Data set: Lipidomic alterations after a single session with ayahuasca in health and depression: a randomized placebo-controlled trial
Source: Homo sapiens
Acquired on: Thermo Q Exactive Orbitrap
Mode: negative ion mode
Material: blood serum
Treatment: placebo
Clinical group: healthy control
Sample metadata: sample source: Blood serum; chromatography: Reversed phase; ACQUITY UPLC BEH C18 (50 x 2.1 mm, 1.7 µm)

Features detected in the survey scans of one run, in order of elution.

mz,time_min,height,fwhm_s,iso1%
321.220,1.17,9.4e4,4,-
114.056,1.19,1.5e5,4,-
146.961,1.19,8.3e4,8,-
172.950,1.19,7.7e4,9,-
345.203,1.20,4.6e5,4,-
356.976,1.20,1.1e5,65,-
811.347,1.20,9.8e4,4,-
289.909,1.20,9.1e4,49,-
839.368,1.20,7.4e4,4,-
319.228,1.20,7.4e4,4,-
145.062,1.21,4.1e5,11,-
141.012,1.21,3.8e5,24,-
835.391,1.21,3.8e5,5,43
140.973,1.21,2.0e5,13,-
144.028,1.21,1.6e5,6,-
230.039,1.21,1.5e5,6,-
505.244,1.21,1.4e5,5,-
838.365,1.21,8.5e4,4,-
227.065,1.22,1.3e5,12,-
168.999,1.22,8.2e4,8,-
141.062,1.24,2.0e5,23,-
407.187,1.24,1.5e5,7,-
477.250,1.25,2.7e5,5,27
125.900,1.25,1.5e5,7,-
410.162,1.25,1.3e5,9,-
421.143,1.26,1.3e5,5,-
659.321,1.26,1.1e5,5,63
406.936,1.26,7.5e4,10,-
801.347,1.27,8.1e4,5,-
146.971,1.29,1.1e5,7,-
146.961,1.30,9.6e4,14,-
270.926,1.31,7.3e4,36,-
519.260,1.32,1.4e5,5,-
372.276,1.33,9.8e4,6,-
631.393,1.35,1.5e5,4,-
736.138,1.35,1.3e5,5,53
125.900,1.35,8.6e4,3,-
212.835,1.35,8.2e4,17,-
144.028,1.36,1.8e5,5,-
223.028,1.36,1.7e5,5,-
